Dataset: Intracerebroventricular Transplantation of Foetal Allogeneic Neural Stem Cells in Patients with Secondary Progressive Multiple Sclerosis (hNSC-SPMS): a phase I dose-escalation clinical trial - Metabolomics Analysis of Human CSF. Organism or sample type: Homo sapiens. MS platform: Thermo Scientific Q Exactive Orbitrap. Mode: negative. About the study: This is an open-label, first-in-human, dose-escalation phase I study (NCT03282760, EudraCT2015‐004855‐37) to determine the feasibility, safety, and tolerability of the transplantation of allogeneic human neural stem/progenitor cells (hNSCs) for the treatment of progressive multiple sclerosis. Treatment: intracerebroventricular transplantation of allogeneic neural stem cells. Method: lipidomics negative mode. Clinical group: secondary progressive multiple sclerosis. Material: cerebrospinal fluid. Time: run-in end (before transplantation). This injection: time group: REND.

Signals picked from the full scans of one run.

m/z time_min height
461.3983 2.88 1.5e5
579.1803 2.88 1.5e5
521.1367 2.89 2.6e7
508.1216 2.89 2.0e6
460.0936 2.89 6.7e5
1133.2233 2.89 2.9e5
339.0021 2.89 2.6e5
905.2294 2.89 2.5e5
504.1220 2.89 2.5e5
524.1123 2.89 2.5e5
735.0957 2.89 2.5e5
537.1330 2.89 1.9e5
748.1368 2.89 1.8e5
461.3846 2.89 1.6e5
999.2571 2.89 1.4e5
314.0778 2.91 6.1e6
315.0751 2.91 4.0e6
167.0367 2.91 1.3e6
150.0079 2.91 1.1e6
460.0751 2.91 9.4e5
151.0053 2.91 8.4e5
655.1590 2.91 5.5e5
645.1298 2.91 4.5e5
656.1595 2.91 4.4e5
657.1583 2.91 3.0e5
469.0878 2.91 1.5e5
222.6831 2.91 1.3e5
1074.2573 2.93 7.6e5
1073.2561 2.93 6.8e5
998.2586 2.93 2.0e5
997.2586 2.93 1.9e5
475.1311 2.95 3.5e5
659.0266 2.95 1.7e5
745.3880 2.96 2.7e5
283.2643 2.97 9.5e6
685.1158 2.97 1.9e5
417.3226 2.98 3.0e5
365.2671 2.98 1.9e5
522.3257 2.98 1.4e5
641.1070 2.98 1.2e5
